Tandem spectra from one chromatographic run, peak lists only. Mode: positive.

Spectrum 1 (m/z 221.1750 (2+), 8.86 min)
over 30%: [81.018	94.026]
10 to 30%: [108.042]
up to 10%: [178.120	150.089	136.073	164.104	122.057	127.024	62.982	113.008	192.135	95.034	239.094]

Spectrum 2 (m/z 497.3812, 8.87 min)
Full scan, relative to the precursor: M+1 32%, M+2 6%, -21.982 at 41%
over 30%: [497.379	272.034	125.841	163.131	77.100]

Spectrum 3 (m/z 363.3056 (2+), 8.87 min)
over 30%: [149.023	57.070]
up to 10%: [363.306]

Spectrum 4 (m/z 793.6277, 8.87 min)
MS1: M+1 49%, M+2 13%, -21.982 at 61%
over 30%: [250.177	81.018	236.162]
10 to 30%: [94.026	206.151	122.057	220.165	150.089	266.170	696.392	715.570	718.984	215.257	192.135]

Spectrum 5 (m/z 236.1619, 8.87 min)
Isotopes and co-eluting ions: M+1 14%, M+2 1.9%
over 30%: [236.162]
up to 10%: [168.105	175.392	91.991	89.131	71.283]

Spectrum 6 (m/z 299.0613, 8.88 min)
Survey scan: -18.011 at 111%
over 30%: [285.027	283.049]
10 to 30%: [299.063	268.997	91.057]
up to 10%: [73.047	267.019	284.030	93.054	246.293]

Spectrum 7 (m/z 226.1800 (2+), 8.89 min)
over 30%: [226.180	81.070	173.132	95.085	163.148	180.175	107.085	228.041	83.085	209.154	131.085	121.101]
10 to 30%: [93.070	67.054]

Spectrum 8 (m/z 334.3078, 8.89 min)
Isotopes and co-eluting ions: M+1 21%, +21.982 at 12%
over 30%: [334.308	81.070	109.101	317.283	95.086	123.116	224.760	271.045]
10 to 30%: [107.870	268.211	80.948	70.099]

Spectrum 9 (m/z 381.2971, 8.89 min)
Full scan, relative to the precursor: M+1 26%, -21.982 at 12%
over 30%: [381.292]
10 to 30%: [229.001	88.931	255.232	101.060	366.878	53.039	155.038	83.085]

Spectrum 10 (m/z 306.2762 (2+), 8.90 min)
over 30%: [306.275	164.920	64.978]
10 to 30%: [121.511	162.231	103.060	163.236	87.536]

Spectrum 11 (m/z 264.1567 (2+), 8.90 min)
over 30%: [264.157]
up to 10%: [104.992	122.280	166.421	74.762	52.569	61.204	63.187	56.219]

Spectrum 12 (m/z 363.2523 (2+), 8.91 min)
over 30%: [149.023	57.070]
up to 10%: [99.117	167.034]

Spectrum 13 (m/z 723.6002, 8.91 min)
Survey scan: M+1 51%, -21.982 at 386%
over 30%: [723.599]
up to 10%: [678.396	238.707	70.832	78.826	169.276	89.008	145.482	194.354	168.592	76.164	68.105	61.527	73.365]

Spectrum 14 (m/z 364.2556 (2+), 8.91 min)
over 30%: [149.023	57.070	150.026]
10 to 30%: [58.073]
up to 10%: [239.623	279.290	88.302	125.669	60.897]

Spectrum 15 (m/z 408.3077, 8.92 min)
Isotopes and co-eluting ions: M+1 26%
over 30%: [81.018	250.177	94.026]
10 to 30%: [178.120	164.105	150.089	108.042]
up to 10%: [192.136	206.152	362.302	236.161	136.073	266.172	122.057]

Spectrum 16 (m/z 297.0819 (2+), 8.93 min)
over 30%: [299.061]
10 to 30%: [283.030	281.050]
up to 10%: [266.998	91.057	225.042	73.047]

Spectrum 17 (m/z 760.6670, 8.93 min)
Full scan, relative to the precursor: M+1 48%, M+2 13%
over 30%: [60.056]
up to 10%: [59.060]

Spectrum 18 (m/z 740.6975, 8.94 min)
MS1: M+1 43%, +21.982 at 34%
over 30%: [60.056]
up to 10%: [59.060	381.384	645.630	587.964	271.893	484.922	356.005	161.981	128.921	59.954]

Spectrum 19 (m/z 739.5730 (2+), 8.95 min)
over 30%: [739.575	59.060]
10 to 30%: [272.582	215.438	145.564	652.391	91.474	275.919	76.770	195.855	180.201	130.169	103.156]

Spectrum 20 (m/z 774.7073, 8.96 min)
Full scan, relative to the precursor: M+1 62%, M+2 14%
over 30%: [74.096]
up to 10%: [58.065	316.872	256.847	293.007	195.996	313.891]

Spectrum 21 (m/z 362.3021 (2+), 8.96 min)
over 30%: [362.302]
up to 10%: [174.635	297.067	122.605	105.953	115.583	57.398	137.268	66.653	55.822	63.385]

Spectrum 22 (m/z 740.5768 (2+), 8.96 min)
over 30%: [60.056]
10 to 30%: [740.575]
up to 10%: [59.060	381.382	222.664	613.927	191.248	88.860	175.170	184.071	60.380	108.705	71.129	64.034]

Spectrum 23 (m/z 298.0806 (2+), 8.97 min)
over 30%: [300.062]
10 to 30%: [284.030	282.051]
up to 10%: [267.999	91.057]

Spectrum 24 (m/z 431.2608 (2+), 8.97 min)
over 30%: [98.984]
10 to 30%: [208.953	210.948]
up to 10%: [391.414	371.624	50.735	154.343	177.434	154.643	183.118	174.277	285.906	96.452	80.041]

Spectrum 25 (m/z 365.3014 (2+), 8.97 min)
over 30%: [203.052	185.042]
up to 10%: [365.304]

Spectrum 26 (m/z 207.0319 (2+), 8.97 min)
over 30%: [225.042]
10 to 30%: [227.022]
up to 10%: [209.012	207.032]

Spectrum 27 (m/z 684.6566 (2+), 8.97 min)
over 30%: [385.329	384.325	105.070]
10 to 30%: [131.085	648.635	402.355	117.070	383.388	401.352	356.302	382.385	355.299	100.112]
up to 10%: [132.088]

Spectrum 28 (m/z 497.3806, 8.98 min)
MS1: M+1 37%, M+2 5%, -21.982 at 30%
over 30%: [497.378	91.998	485.546	421.043	218.138]

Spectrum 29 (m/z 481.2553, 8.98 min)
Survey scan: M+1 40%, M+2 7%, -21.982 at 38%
over 30%: [481.254]
10 to 30%: [392.843	399.247	272.803]
up to 10%: [412.909	193.126	237.213	177.783	79.922]

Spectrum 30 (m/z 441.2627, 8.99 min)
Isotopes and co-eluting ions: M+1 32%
over 30%: [171.014]
10 to 30%: [155.019	153.003	299.149]
up to 10%: [263.128	297.135	279.123	137.008	91.054	213.061	315.146	159.117	320.337]

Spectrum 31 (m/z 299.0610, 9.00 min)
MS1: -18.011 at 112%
over 30%: [285.027	283.049	299.063]
10 to 30%: [268.996]
up to 10%: [227.039	73.047	91.057	226.045	271.856	164.921	263.002	117.068]

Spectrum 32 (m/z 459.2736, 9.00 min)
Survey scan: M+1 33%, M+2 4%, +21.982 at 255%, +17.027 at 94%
over 30%: [171.014]
10 to 30%: [91.992	299.149	153.003	155.000	155.018	103.025	173.010	144.178	236.273]

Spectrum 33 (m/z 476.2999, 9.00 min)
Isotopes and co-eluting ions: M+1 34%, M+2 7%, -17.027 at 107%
over 30%: [171.014	459.274	299.149]
10 to 30%: [155.019	153.003]
up to 10%: [263.128	297.134	315.144	281.138	91.054	441.262	299.115	465.456	259.309]

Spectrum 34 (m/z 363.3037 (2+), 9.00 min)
over 30%: [149.023	57.070]
10 to 30%: [363.303]
up to 10%: [99.117]

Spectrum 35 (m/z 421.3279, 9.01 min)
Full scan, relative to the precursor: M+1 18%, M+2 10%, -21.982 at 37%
over 30%: [421.330]
10 to 30%: [209.990	234.832	77.971	56.064]

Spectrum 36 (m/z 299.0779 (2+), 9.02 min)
over 30%: [301.059]
10 to 30%: [285.028	283.048]
up to 10%: [91.057	268.996	73.047]

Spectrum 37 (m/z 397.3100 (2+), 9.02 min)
over 30%: [397.311	379.313]
10 to 30%: [62.982	269.587	92.060	216.736	179.153	170.463	314.407	126.218	69.044	95.508	125.459	134.208]

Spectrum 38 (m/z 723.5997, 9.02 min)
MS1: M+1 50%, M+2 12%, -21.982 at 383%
over 30%: [723.599]
up to 10%: [554.126	155.089	678.279	124.105	283.191	566.595	240.902]

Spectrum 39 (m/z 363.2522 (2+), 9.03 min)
over 30%: [149.023	57.070]
up to 10%: [99.117]

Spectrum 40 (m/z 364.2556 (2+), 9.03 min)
over 30%: [57.070	149.023	150.026]
10 to 30%: [58.073]
up to 10%: [278.578	306.849	341.710	167.100	89.743	98.939	135.729	82.031	100.112	68.017]

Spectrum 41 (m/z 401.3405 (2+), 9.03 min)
over 30%: [401.342	383.330	97.064	177.127	95.086]
10 to 30%: [271.206	341.660	103.115	57.070	107.049	272.645	81.070	100.603	71.085]

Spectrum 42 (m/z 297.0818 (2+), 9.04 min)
over 30%: [299.061]
10 to 30%: [283.030	281.050]
up to 10%: [266.998	91.057	225.042	73.047]

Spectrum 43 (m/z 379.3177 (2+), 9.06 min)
over 30%: [379.318]
up to 10%: [57.070	308.151	251.080	72.089	399.692	272.590	168.977	89.060	149.553	272.329	268.884	174.606	214.630]

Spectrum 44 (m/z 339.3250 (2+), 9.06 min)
over 30%: [57.070	247.242	71.085	83.085	95.085	149.132	69.070	97.101	135.117	265.252	85.101	81.070	121.101]
10 to 30%: [191.179]

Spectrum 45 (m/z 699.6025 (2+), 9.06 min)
over 30%: [105.070	384.325	400.320	417.346	122.096]
10 to 30%: [681.591	401.349	131.085	117.070	355.299]
up to 10%: [145.101	195.115	448.699	253.239]

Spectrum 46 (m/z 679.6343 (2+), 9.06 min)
over 30%: [100.112	381.383	397.378	661.621]
10 to 30%: [364.358	380.350	117.139]
up to 10%: [397.141	542.762	357.884	202.404	89.333	78.831	75.452]

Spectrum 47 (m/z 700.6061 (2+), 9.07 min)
over 30%: [105.070	385.328	418.351	384.327	417.347	400.320]
10 to 30%: [122.096	682.593	401.322	117.070	91.998	356.300	437.214	131.086]

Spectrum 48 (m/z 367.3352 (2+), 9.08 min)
over 30%: [367.335	159.116	145.101	81.069]
10 to 30%: [95.085	133.101	83.085	147.116	173.133	71.085	109.101	105.070	97.101	123.117]

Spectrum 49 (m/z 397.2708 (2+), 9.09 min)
over 30%: [273.744	211.256	164.921	272.707	89.134	284.284	103.356	71.308	84.164]

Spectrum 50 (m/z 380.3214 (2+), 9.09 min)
over 30%: [380.321]
up to 10%: [378.371	215.482	159.749	342.128	218.957	90.689	141.751	89.023	319.530	85.266	69.275	98.758	89.100]

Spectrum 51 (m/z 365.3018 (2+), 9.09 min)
over 30%: [203.052	185.042]
up to 10%: [365.301]

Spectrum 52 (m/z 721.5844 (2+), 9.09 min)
over 30%: [721.582	184.073]
10 to 30%: [696.337	273.224	157.348	86.933	280.264	523.915	94.720	284.643	60.373	79.937	142.186	114.814]

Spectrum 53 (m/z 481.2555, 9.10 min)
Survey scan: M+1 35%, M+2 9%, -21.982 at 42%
over 30%: [481.255	94.449]
10 to 30%: [189.499	157.584	103.444	141.535	57.852	186.818	283.282	99.634	56.688	77.505	62.260	77.565]

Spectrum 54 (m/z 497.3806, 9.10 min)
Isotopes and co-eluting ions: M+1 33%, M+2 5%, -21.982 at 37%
over 30%: [144.143	497.378	208.262	222.250	273.046]

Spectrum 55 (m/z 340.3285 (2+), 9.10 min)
over 30%: [57.070	71.086	248.245	83.085	136.120	266.255	69.070	97.101	164.919	121.101	81.070	135.117	150.136	149.132]

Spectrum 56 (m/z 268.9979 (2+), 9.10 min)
over 30%: [104.992]
up to 10%: [186.995	62.982	57.070]

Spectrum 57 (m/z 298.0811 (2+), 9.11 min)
over 30%: [300.062]
10 to 30%: [284.031]
up to 10%: [282.051	267.999]

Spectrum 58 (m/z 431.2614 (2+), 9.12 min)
over 30%: [98.984]
up to 10%: [297.687	355.048	302.019	133.519	82.777	450.737	149.236	96.100	66.635]

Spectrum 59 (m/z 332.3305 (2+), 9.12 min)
over 30%: [332.331	91.054]
10 to 30%: [240.269	171.014	58.065]
up to 10%: [172.014	240.114	149.810	271.717	308.213	215.413	102.087	77.393	88.845]

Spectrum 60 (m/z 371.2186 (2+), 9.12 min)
over 30%: [371.213	326.330	129.055	101.059]
10 to 30%: [111.044	268.263	57.070	356.592	173.009	55.520	63.929	77.521	54.066	77.538]

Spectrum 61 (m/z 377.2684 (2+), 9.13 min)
over 30%: [149.023	57.070	71.085]
up to 10%: [354.878	173.941	301.337	217.078	187.266	299.406	174.475	167.193	214.080	94.200	258.235]

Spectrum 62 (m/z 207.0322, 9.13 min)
over 30%: [207.033	60.056	133.101	91.997	97.978	192.163]
10 to 30%: [107.084]

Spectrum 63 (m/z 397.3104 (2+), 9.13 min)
over 30%: [356.777	407.763	72.806	94.096	309.796	207.170	82.411	76.577	51.562	63.734]

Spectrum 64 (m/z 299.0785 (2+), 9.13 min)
over 30%: [301.059]
10 to 30%: [285.027]
up to 10%: [283.049	268.996	91.057]

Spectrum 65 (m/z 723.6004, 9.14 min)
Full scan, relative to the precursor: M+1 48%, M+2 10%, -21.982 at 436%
over 30%: [723.599]
up to 10%: [697.793	720.434	81.097	91.997]

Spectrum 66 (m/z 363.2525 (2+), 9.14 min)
over 30%: [149.023	57.070]
up to 10%: [99.117	167.034]

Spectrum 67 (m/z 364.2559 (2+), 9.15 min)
over 30%: [57.070	149.023	150.027]
10 to 30%: [58.073]
up to 10%: [164.921	258.556	91.991	101.291	249.076	59.322	73.685	71.745]

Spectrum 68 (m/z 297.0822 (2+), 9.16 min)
over 30%: [299.061]
10 to 30%: [283.030	281.050]
up to 10%: [266.998	91.057	225.043	73.047]

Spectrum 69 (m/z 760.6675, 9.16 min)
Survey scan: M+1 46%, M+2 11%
over 30%: [60.056]
up to 10%: [59.061	184.072	639.541	144.144	268.046	78.911]

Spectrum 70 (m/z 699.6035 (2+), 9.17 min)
over 30%: [105.070	384.324	417.347	400.321]
10 to 30%: [122.097	401.351	131.085	117.070	355.302	681.585	675.479]
up to 10%: [174.498	66.831	218.493]

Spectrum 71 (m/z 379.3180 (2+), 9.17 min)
over 30%: [379.317]
up to 10%: [111.602	214.920	57.070	77.360	95.608	138.291	64.198	66.757]

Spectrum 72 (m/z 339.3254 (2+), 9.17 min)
over 30%: [57.070	247.241	97.101	95.086	83.085	69.070	149.133	135.117	121.101	85.101	71.085	265.252	81.070	111.117]

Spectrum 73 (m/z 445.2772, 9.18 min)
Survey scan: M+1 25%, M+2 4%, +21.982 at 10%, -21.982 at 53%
over 30%: [60.056	399.421	247.245	355.283	122.082	93.071	107.108	60.900]

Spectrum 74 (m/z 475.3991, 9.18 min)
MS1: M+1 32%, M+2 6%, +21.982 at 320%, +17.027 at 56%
over 30%: [171.014	137.058	321.024	73.968	273.101	64.977]
10 to 30%: [55.083]

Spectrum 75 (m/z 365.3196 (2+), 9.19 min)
over 30%: [203.052	185.042]
up to 10%: [365.315	157.101	159.116]

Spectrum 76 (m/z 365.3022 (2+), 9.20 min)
over 30%: [203.052	185.042]
up to 10%: [157.101	159.116]

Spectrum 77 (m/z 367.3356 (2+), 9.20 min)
over 30%: [367.335	159.116	205.057	147.117	145.101	81.070	214.985]
10 to 30%: [203.052	133.101	95.085	185.042	164.920	187.046	204.055]

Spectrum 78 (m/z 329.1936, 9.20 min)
over 30%: [98.984]
10 to 30%: [183.062	123.042	197.079	174.991	164.921	255.121]
up to 10%: [181.083	134.993	88.991	59.933]

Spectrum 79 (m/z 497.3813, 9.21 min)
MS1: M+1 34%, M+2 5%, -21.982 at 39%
over 30%: [497.386	301.044	188.979	228.114	78.938]

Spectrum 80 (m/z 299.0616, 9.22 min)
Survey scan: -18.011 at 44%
over 30%: [285.028	283.048]
10 to 30%: [299.063	268.997]
up to 10%: [227.040	95.086	272.892	273.294	62.982	93.053	127.978	53.902	64.028	57.083]

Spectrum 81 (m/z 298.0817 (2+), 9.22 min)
over 30%: [300.062]
10 to 30%: [284.031	282.051]
up to 10%: [267.998	73.047	91.057]

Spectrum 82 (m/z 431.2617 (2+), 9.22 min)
over 30%: [98.984]
10 to 30%: [75.000]
up to 10%: [356.051	215.467	208.951	274.316	341.959	121.135	225.934	88.723	101.382	78.025	75.843	65.267]

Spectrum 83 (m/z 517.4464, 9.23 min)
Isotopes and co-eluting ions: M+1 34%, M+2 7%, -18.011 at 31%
over 30%: [142.845	398.654	368.919	69.940	71.094]

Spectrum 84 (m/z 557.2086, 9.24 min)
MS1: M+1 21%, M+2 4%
over 30%: [57.070	91.991	95.085	109.101	340.004	377.654	71.086	136.947	357.389	73.941	53.054	109.052]

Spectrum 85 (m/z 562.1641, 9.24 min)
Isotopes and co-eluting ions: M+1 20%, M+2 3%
over 30%: [562.164	355.946	82.066	239.823	155.119	274.105	357.877	497.031	53.894	56.953]

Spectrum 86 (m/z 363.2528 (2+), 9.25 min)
over 30%: [149.023	57.070]
up to 10%: [99.117	167.034]

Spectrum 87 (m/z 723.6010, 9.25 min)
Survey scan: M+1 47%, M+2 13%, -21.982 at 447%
over 30%: [723.599]
up to 10%: [272.740	698.136	201.196	198.031]

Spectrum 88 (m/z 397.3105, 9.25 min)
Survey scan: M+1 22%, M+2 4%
over 30%: [397.315	379.312]
10 to 30%: [81.037	55.912]

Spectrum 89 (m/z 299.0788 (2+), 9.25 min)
over 30%: [301.058]
10 to 30%: [285.027]
up to 10%: [283.048	268.997	91.058]

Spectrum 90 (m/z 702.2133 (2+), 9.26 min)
over 30%: [384.325	401.352	385.329]
10 to 30%: [105.070	131.085	117.070	355.300	402.357	355.069]
up to 10%: [359.025	299.062	145.101	285.011	367.297]

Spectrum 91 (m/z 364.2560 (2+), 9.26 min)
over 30%: [57.070	149.023	150.026]
10 to 30%: [58.073]
up to 10%: [68.109	122.065	164.923	137.510	91.570	110.194	68.190	59.726	58.840	62.597]

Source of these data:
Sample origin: Homo sapiens
Mass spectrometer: Thermo Q Exactive Orbitrap
Sample: genotype: wild type; method: reversed phase C18, positive mode; material: lung cancer cells; treatment: 13C3 serine tracer; strain: A549; time: 24 hours
Project: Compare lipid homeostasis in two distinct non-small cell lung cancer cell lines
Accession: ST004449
